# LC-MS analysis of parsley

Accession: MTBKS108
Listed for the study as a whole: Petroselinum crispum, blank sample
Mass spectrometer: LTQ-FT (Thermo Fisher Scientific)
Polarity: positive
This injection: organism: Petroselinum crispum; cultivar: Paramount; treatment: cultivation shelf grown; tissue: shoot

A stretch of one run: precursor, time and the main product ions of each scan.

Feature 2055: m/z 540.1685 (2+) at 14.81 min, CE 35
**very strong (over 50%)** 354.759, 369.089, 442.180
**strong (20 to 50%)** 250.775, 269.636, 329.943, 332.222, 349.171, 350.297, 375.939, 450.053, 475.462, 522.051, 662.635, 916.692, 1040.272
**medium (5 to 20%)** 426.067, 451.137

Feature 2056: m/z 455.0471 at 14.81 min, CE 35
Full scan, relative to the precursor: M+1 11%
**very strong (over 50%)** 437.026
**medium (5 to 20%)** 349.131, 393.035, 419.107
**weak (up to 5%)** 263.093, 307.031, 319.021, 321.014, 351.096, 409.135

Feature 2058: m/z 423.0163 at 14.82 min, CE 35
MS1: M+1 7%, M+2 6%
**very strong (over 50%)** 215.132, 405.067
**strong (20 to 50%)** 231.021, 387.118
**medium (5 to 20%)** 214.177, 317.123, 361.101

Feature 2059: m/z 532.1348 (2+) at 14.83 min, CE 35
**very strong (over 50%)** 646.949
**strong (20 to 50%)** 397.955, 403.075, 434.173, 455.266, 470.346, 496.915, 513.393, 646.345, 662.737
**medium (5 to 20%)** 208.788, 324.273, 364.691, 434.940, 438.997, 443.492, 496.184, 654.854

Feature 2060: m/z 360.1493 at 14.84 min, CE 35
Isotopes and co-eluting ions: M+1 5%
**very strong (over 50%)** 324.965, 342.732
**strong (20 to 50%)** 324.365
**medium (5 to 20%)** 162.890, 180.085, 198.063, 258.732, 288.870, 306.963
**weak (up to 5%)** 126.951, 144.948, 269.933

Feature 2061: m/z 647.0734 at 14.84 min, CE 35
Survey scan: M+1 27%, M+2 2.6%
**very strong (over 50%)** 439.020, 455.027
**medium (5 to 20%)** 421.096, 438.411
**weak (up to 5%)** 437.224

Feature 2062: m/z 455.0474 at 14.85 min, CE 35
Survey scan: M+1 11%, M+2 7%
**very strong (over 50%)** 437.033
**medium (5 to 20%)** 349.064, 393.162, 419.043
**weak (up to 5%)** 306.972, 319.013, 321.067, 351.066

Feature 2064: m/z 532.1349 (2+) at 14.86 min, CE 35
**very strong (over 50%)** 354.942, 495.900, 514.080, 646.736
**strong (20 to 50%)** 254.879, 365.006, 445.134, 455.153, 492.503, 513.223, 853.292
**medium (5 to 20%)** 216.209, 323.340, 377.058, 441.237, 479.103, 496.682, 854.266

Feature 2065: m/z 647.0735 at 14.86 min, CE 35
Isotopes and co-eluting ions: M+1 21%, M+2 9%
**very strong (over 50%)** 438.978, 455.116
**medium (5 to 20%)** 421.099

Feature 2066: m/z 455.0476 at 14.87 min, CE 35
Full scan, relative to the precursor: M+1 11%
**very strong (over 50%)** 437.053
**medium (5 to 20%)** 349.190, 393.071, 419.082
**weak (up to 5%)** 307.074, 318.944, 321.029, 351.012

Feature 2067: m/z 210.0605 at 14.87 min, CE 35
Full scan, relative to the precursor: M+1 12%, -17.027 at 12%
**very strong (over 50%)** 192.878
**medium (5 to 20%)** 174.954

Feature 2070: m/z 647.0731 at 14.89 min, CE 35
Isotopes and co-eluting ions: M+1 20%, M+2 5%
**very strong (over 50%)** 439.008, 455.028
**medium (5 to 20%)** 421.120
**weak (up to 5%)** 437.232

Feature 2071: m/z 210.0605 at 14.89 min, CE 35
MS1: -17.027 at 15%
**very strong (over 50%)** 192.829
**medium (5 to 20%)** 174.948

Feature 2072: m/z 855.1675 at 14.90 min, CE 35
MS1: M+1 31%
**very strong (over 50%)** 512.317
**strong (20 to 50%)** 513.019, 723.720, 767.155

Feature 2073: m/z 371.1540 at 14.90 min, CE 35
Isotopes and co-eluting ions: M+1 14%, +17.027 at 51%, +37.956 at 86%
**very strong (over 50%)** 324.995, 352.932
**strong (20 to 50%)** 208.829, 265.034, 289.253, 313.331, 327.154, 340.093, 353.818, 355.077
**medium (5 to 20%)** 145.177, 177.168, 187.064, 236.970, 283.169, 289.974, 301.011, 342.340

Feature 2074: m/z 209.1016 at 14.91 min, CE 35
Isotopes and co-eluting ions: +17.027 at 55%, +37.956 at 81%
**very strong (over 50%)** 162.858, 181.169, 191.147
**strong (20 to 50%)** 176.996, 193.237
**medium (5 to 20%)** 84.115, 121.092, 124.877, 139.137, 144.999, 149.019, 153.056, 165.214, 166.097, 167.178, 178.824, 194.127
**weak (up to 5%)** 81.003

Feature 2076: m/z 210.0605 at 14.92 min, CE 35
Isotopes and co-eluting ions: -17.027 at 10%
**very strong (over 50%)** 192.893
**medium (5 to 20%)** 174.868

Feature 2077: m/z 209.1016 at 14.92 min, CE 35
**very strong (over 50%)** 163.037, 191.055
**medium (5 to 20%)** 120.874, 145.151, 165.016, 167.078, 167.873, 176.989, 181.096, 193.241
**weak (up to 5%)** 195.094

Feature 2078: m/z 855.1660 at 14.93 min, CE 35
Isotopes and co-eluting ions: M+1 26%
**very strong (over 50%)** 660.295, 663.357
**strong (20 to 50%)** 485.045, 668.220
**medium (5 to 20%)** 428.104, 795.386

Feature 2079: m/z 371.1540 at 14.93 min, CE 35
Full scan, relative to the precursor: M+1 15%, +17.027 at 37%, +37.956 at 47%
**very strong (over 50%)** 324.975, 327.081, 353.129
**strong (20 to 50%)** 163.001, 208.963, 328.180, 352.141, 355.037
**medium (5 to 20%)** 176.936, 189.898, 208.248, 239.062, 280.765, 283.150, 289.312, 306.145, 348.701, 354.006

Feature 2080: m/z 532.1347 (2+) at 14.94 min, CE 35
**very strong (over 50%)** 646.952
**strong (20 to 50%)** 364.759, 439.127, 454.922, 514.232, 646.275, 662.713
**medium (5 to 20%)** 208.771, 307.050, 339.854, 370.841, 416.406, 437.402, 447.070, 496.061, 662.064, 853.459, 854.687

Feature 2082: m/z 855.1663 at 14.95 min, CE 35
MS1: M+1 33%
**very strong (over 50%)** 485.080, 624.101
**strong (20 to 50%)** 765.486

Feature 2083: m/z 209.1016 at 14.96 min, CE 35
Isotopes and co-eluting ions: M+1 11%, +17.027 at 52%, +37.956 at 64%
**very strong (over 50%)** 162.877, 191.044
**strong (20 to 50%)** 176.933, 181.186, 192.969
**medium (5 to 20%)** 84.012, 109.141, 119.002, 124.053, 144.813, 151.127, 165.124, 171.017, 179.075
**weak (up to 5%)** 106.912, 139.185, 167.122, 175.957

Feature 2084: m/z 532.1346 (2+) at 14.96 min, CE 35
**very strong (over 50%)** 646.770
**medium (5 to 20%)** 162.856, 208.735, 325.522, 370.409, 416.760, 438.952, 455.048, 514.081, 662.321, 663.024, 853.601, 854.389
**weak (up to 5%)** 217.081, 306.989, 369.330, 445.075, 516.314

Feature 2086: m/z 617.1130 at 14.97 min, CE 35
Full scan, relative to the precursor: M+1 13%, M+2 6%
**very strong (over 50%)** 425.127, 599.053
**strong (20 to 50%)** 409.063
**medium (5 to 20%)** 277.121, 379.169, 391.015, 407.099, 407.994, 424.453, 455.111, 581.151
**weak (up to 5%)** 335.160, 343.174, 389.149, 423.078, 437.149, 571.195, 598.440

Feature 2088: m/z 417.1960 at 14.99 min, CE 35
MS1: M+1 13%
**very strong (over 50%)** 324.990, 370.850, 399.210
**strong (20 to 50%)** 231.152, 302.040, 320.340, 353.196, 355.000, 375.993, 397.024
**medium (5 to 20%)** 276.226, 319.174, 327.227, 329.013, 362.934, 381.985, 388.898, 406.993

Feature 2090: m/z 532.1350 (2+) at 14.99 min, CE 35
**very strong (over 50%)** 646.660
**medium (5 to 20%)** 208.868, 282.284, 365.139, 370.291, 416.535, 439.282, 442.012, 454.921, 496.632, 514.423, 515.132, 647.316, 662.880, 854.225
**weak (up to 5%)** 364.078, 371.008, 415.090

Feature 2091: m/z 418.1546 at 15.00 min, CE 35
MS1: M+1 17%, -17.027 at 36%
**very strong (over 50%)** 400.144
**strong (20 to 50%)** 374.353
**medium (5 to 20%)** 170.005, 194.024, 238.234, 256.322, 285.300, 300.183, 313.963, 334.335, 356.204, 373.735, 381.188, 383.392, 409.121
**weak (up to 5%)** 211.931, 328.187, 382.222

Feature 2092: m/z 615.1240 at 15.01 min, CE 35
**very strong (over 50%)** 425.110, 599.083
**strong (20 to 50%)** 409.057
**medium (5 to 20%)** 379.087, 391.088, 407.149, 408.277, 424.374, 455.122
**weak (up to 5%)** 277.122, 288.947, 323.083, 389.052, 423.071, 437.031, 511.192, 571.197, 581.062

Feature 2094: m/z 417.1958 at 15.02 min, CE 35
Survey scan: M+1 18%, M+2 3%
**very strong (over 50%)** 399.207
**strong (20 to 50%)** 208.895, 302.046, 370.656, 371.357
**medium (5 to 20%)** 187.187, 194.095, 231.127, 240.174, 254.988, 261.187, 325.154, 327.109, 354.817, 356.366, 369.768, 396.071, 397.003

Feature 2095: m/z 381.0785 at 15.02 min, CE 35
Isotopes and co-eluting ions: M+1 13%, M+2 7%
**very strong (over 50%)** 200.917, 219.082, 363.125
**strong (20 to 50%)** 251.109
**medium (5 to 20%)** 182.887, 275.036, 319.261, 345.288
**weak (up to 5%)** 171.114, 179.093, 252.211, 306.246, 307.077, 337.120, 344.297

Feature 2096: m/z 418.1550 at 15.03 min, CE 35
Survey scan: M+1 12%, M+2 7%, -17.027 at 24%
**very strong (over 50%)** 374.346, 400.175
**medium (5 to 20%)** 170.162, 209.844, 244.909, 314.077, 330.146, 338.022, 342.158, 343.155, 356.280, 372.026, 399.168, 401.125, 409.196
**weak (up to 5%)** 211.776, 283.174, 389.671

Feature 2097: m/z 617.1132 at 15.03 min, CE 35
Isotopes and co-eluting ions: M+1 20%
**very strong (over 50%)** 425.144, 599.023
**strong (20 to 50%)** 409.073
**medium (5 to 20%)** 276.965, 379.026, 391.133, 407.016, 408.035, 423.130, 424.208, 437.113, 455.042
**weak (up to 5%)** 262.989, 289.041, 389.068, 390.248, 419.094, 581.164

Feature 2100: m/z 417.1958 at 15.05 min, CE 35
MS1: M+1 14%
**very strong (over 50%)** 399.197
**strong (20 to 50%)** 208.779, 231.175, 312.877, 325.160, 370.940, 397.088, 398.318
**medium (5 to 20%)** 163.106, 224.813, 285.239, 327.151, 363.258, 369.995, 373.339, 376.024, 400.044, 408.209

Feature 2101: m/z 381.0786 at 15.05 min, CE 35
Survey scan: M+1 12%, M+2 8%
**very strong (over 50%)** 200.994, 219.027, 363.143
**strong (20 to 50%)** 251.067
**medium (5 to 20%)** 162.093, 178.933, 233.167, 234.221, 252.124, 274.816, 290.955, 318.840, 321.208, 334.060
**weak (up to 5%)** 188.014, 241.102, 246.956, 356.887

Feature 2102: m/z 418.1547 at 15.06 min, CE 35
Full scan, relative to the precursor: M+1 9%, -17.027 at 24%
**very strong (over 50%)** 374.240, 400.275
**strong (20 to 50%)** 170.185, 314.127
**medium (5 to 20%)** 152.128, 194.015, 212.157, 214.178, 256.108, 284.031, 284.930, 325.724, 337.013, 345.154, 356.376, 389.179, 399.427, 409.173

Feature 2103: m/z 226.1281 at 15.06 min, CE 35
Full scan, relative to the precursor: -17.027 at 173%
**very strong (over 50%)** 208.230, 209.040
**strong (20 to 50%)** 162.931, 180.176
**medium (5 to 20%)** 120.019, 152.029, 168.133, 183.134, 184.971, 198.149
**weak (up to 5%)** 144.119, 148.139, 162.130, 165.981, 169.792, 184.237, 195.079, 210.211

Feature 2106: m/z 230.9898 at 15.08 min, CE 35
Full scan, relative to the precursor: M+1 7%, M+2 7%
**very strong (over 50%)** 143.071, 184.921, 207.153, 213.097
**strong (20 to 50%)** 171.203, 203.218, 214.017, 215.099

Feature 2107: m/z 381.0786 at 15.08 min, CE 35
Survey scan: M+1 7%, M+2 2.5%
**very strong (over 50%)** 201.097, 219.013, 362.909
**strong (20 to 50%)** 251.210
**medium (5 to 20%)** 179.018, 185.088, 232.933, 274.983, 277.025, 305.261, 345.091, 352.280, 361.204
**weak (up to 5%)** 245.095, 256.742, 301.133, 334.335, 336.995

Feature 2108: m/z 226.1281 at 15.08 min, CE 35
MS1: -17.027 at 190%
**very strong (over 50%)** 208.223, 209.048
**medium (5 to 20%)** 120.022, 145.117, 148.071, 154.132, 162.930, 180.110, 181.997, 184.967, 198.202, 203.785, 216.975
**weak (up to 5%)** 83.109, 100.126, 123.859, 162.060, 211.104

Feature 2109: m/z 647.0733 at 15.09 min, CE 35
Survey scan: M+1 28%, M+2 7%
**very strong (over 50%)** 439.018, 455.148
**medium (5 to 20%)** 421.079, 440.012, 456.253
**weak (up to 5%)** 393.082, 437.158, 453.022

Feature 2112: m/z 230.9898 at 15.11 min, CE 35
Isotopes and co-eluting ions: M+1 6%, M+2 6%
**very strong (over 50%)** 212.113
**strong (20 to 50%)** 127.067, 175.086, 213.067
**medium (5 to 20%)** 70.035, 86.036, 186.832

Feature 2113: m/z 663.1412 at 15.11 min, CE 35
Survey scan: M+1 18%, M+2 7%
**very strong (over 50%)** 455.146
**medium (5 to 20%)** 306.941, 364.906, 367.158, 572.906, 645.614
**weak (up to 5%)** 321.228, 437.008, 471.546, 586.887

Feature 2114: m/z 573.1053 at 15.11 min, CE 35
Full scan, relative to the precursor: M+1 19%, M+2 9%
**very strong (over 50%)** 381.075, 555.276
**strong (20 to 50%)** 365.247, 537.201
**medium (5 to 20%)** 320.958, 363.298, 375.124, 379.307, 411.122, 439.071, 441.983, 453.221, 469.070, 515.432, 529.406, 536.552
**weak (up to 5%)** 318.004, 425.996

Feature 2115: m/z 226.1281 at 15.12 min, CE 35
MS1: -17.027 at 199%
**very strong (over 50%)** 163.057, 180.123
**strong (20 to 50%)** 184.991
**medium (5 to 20%)** 106.967, 120.036, 145.031, 184.083, 191.060, 195.105, 198.892
**weak (up to 5%)** 83.045, 152.021, 154.866, 166.068, 170.131, 177.856, 181.132, 198.022

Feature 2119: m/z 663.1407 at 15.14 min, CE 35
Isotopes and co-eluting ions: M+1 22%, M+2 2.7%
**very strong (over 50%)** 455.127
**strong (20 to 50%)** 437.234
**medium (5 to 20%)** 259.204, 287.342, 364.761, 418.889, 471.052
**weak (up to 5%)** 323.291, 368.334, 379.356, 393.164, 427.063, 496.307

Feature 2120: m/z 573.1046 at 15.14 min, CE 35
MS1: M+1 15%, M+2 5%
**very strong (over 50%)** 380.983, 555.149
**strong (20 to 50%)** 321.220, 365.074, 411.285
**medium (5 to 20%)** 260.839, 291.117, 333.187, 378.041, 393.001, 439.265, 440.094, 457.248, 469.302, 475.767, 528.722, 537.128, 540.840

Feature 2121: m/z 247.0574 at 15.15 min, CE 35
**very strong (over 50%)** 229.083
**strong (20 to 50%)** 201.026
**medium (5 to 20%)** 86.122, 99.041, 140.913, 155.150, 172.986, 186.965, 206.053, 215.119, 228.202, 231.987
**weak (up to 5%)** 139.037, 156.162, 166.066, 174.940, 180.790, 205.056

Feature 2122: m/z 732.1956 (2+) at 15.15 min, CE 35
**very strong (over 50%)** 695.349, 874.678
**strong (20 to 50%)** 508.396
**medium (5 to 20%)** 377.451, 506.219

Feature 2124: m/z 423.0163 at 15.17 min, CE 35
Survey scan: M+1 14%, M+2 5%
**very strong (over 50%)** 214.951, 405.145
**strong (20 to 50%)** 230.988
**medium (5 to 20%)** 317.100, 361.134, 387.090

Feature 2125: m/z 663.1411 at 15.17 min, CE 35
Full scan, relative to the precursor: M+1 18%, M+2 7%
**very strong (over 50%)** 455.079
**medium (5 to 20%)** 449.679, 479.135
**weak (up to 5%)** 277.291, 425.382, 442.476, 454.039, 471.237, 522.838

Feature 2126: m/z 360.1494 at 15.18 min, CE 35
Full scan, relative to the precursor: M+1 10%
**very strong (over 50%)** 325.011, 342.795
**strong (20 to 50%)** 324.298
**medium (5 to 20%)** 127.022, 162.864, 179.970, 198.090, 258.856, 288.877, 306.298, 307.007
**weak (up to 5%)** 144.904, 288.150

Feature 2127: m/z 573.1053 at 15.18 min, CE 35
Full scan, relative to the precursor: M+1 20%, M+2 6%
**very strong (over 50%)** 381.107, 555.061
**strong (20 to 50%)** 365.065
**medium (5 to 20%)** 260.915, 321.221, 350.980, 411.177, 439.066, 453.320, 475.257, 501.150, 520.592, 537.136
**weak (up to 5%)** 219.081, 292.932, 319.168, 399.363, 469.368

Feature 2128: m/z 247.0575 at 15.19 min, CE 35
**very strong (over 50%)** 229.079
**strong (20 to 50%)** 232.117
**medium (5 to 20%)** 200.987
**weak (up to 5%)** 86.080, 126.886, 130.097, 151.139, 154.822, 159.045, 160.069, 171.937, 187.042, 211.180, 230.122

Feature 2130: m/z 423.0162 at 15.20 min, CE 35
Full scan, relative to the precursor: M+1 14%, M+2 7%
**very strong (over 50%)** 215.076, 405.194
**strong (20 to 50%)** 230.924, 387.162
**medium (5 to 20%)** 214.196, 317.090, 361.136
**weak (up to 5%)** 260.172

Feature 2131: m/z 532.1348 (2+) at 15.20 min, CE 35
**very strong (over 50%)** 398.076, 646.567
**strong (20 to 50%)** 208.856, 420.928, 514.017, 854.196
**medium (5 to 20%)** 296.467, 308.130, 322.997, 325.281, 364.958, 436.375, 438.217, 449.945, 486.447, 494.712, 662.801, 732.262

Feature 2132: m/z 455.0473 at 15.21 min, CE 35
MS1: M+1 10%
**very strong (over 50%)** 437.054
**medium (5 to 20%)** 349.027, 393.049, 419.136
**weak (up to 5%)** 307.068, 318.987, 321.074, 351.206, 391.029, 409.094

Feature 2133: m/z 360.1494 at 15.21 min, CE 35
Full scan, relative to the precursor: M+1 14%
**very strong (over 50%)** 324.775, 342.764
**medium (5 to 20%)** 197.907, 288.907, 306.835, 323.937
**weak (up to 5%)** 126.984, 144.872, 162.872, 180.020, 258.955, 276.829

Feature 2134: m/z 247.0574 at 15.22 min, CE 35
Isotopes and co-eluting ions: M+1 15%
**very strong (over 50%)** 229.032
**strong (20 to 50%)** 172.996, 201.097
**medium (5 to 20%)** 86.032, 127.023, 187.163, 219.039
**weak (up to 5%)** 99.014, 120.913, 131.163, 169.184, 172.136, 185.002, 199.242, 205.237, 232.165

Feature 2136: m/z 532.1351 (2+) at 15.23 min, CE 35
**very strong (over 50%)** 439.214, 646.724
**strong (20 to 50%)** 287.101, 306.824, 344.305, 367.162, 370.109, 384.375, 396.990, 398.181, 455.086, 479.023, 495.636, 853.640
**medium (5 to 20%)** 434.259, 441.886, 514.178, 854.756

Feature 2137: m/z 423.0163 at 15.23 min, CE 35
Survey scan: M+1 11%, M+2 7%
**very strong (over 50%)** 215.043, 405.225
**strong (20 to 50%)** 230.944, 317.151
**medium (5 to 20%)** 214.194, 361.130, 387.162
**weak (up to 5%)** 260.003

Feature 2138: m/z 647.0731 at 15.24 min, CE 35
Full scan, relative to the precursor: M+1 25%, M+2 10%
**very strong (over 50%)** 438.984
**strong (20 to 50%)** 455.054
**medium (5 to 20%)** 420.999
**weak (up to 5%)** 437.132, 454.360

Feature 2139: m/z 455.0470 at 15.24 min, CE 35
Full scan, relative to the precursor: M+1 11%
**very strong (over 50%)** 437.039
**medium (5 to 20%)** 349.133, 393.042, 419.126
**weak (up to 5%)** 306.958, 319.054, 321.015, 351.097, 391.050

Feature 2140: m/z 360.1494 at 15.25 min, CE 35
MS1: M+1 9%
**very strong (over 50%)** 324.975, 342.793
**medium (5 to 20%)** 162.944, 179.964, 198.080, 258.714, 276.896, 288.857, 306.923, 324.213, 341.758
**weak (up to 5%)** 126.951, 144.917, 270.151, 275.917, 288.106, 306.200, 323.267

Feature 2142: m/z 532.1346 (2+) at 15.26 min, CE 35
**very strong (over 50%)** 646.374, 646.995
**strong (20 to 50%)** 362.166, 394.206, 398.119, 455.064, 496.903, 514.233, 854.555
**medium (5 to 20%)** 208.825, 287.171, 296.632, 298.875, 395.576, 400.146, 442.358, 445.127, 523.360

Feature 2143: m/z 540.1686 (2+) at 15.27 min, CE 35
**very strong (over 50%)** 449.816, 522.005, 663.055
**strong (20 to 50%)** 279.033, 283.069, 308.967, 348.224, 349.605, 368.982, 378.137, 404.135, 405.891, 443.793, 455.227, 463.395, 496.262
**medium (5 to 20%)** 442.314, 662.200

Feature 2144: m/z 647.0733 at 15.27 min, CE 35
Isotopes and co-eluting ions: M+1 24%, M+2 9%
**very strong (over 50%)** 438.995, 455.001
**medium (5 to 20%)** 421.081

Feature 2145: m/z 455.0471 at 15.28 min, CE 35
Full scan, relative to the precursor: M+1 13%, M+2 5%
**very strong (over 50%)** 437.014
**medium (5 to 20%)** 349.008, 393.013, 419.094
**weak (up to 5%)** 307.035, 319.042, 351.113

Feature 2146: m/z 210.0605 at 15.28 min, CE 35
**very strong (over 50%)** 192.875
**medium (5 to 20%)** 174.994

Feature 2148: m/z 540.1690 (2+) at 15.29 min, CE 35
**very strong (over 50%)** 450.216, 459.207, 495.390
**strong (20 to 50%)** 290.472, 331.326, 360.028, 363.268, 366.070, 378.266, 389.672, 404.265, 467.850, 479.916, 522.383, 663.001
**medium (5 to 20%)** 198.970, 376.859, 411.476

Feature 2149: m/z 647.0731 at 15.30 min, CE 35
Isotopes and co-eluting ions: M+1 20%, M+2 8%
**very strong (over 50%)** 439.050
**strong (20 to 50%)** 455.126
**medium (5 to 20%)** 421.044
**weak (up to 5%)** 437.000, 438.404

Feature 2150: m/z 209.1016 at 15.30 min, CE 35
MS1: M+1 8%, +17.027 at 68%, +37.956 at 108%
**very strong (over 50%)** 162.920, 191.046
**strong (20 to 50%)** 181.057, 192.996
**medium (5 to 20%)** 107.005, 112.972, 132.962, 137.091, 145.122, 151.059, 153.032, 167.002, 177.073, 194.247
**weak (up to 5%)** 104.869, 125.151, 131.043, 191.984

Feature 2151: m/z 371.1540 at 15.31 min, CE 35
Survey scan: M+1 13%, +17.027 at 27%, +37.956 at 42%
**very strong (over 50%)** 325.080
**strong (20 to 50%)** 208.852, 327.154, 352.368, 353.204
**medium (5 to 20%)** 144.901, 163.021, 224.280, 235.891, 248.046, 264.986, 270.914, 283.130, 309.011, 311.090, 316.273, 334.179, 355.171

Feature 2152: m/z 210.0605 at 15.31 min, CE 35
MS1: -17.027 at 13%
**very strong (over 50%)** 192.870
**medium (5 to 20%)** 174.994
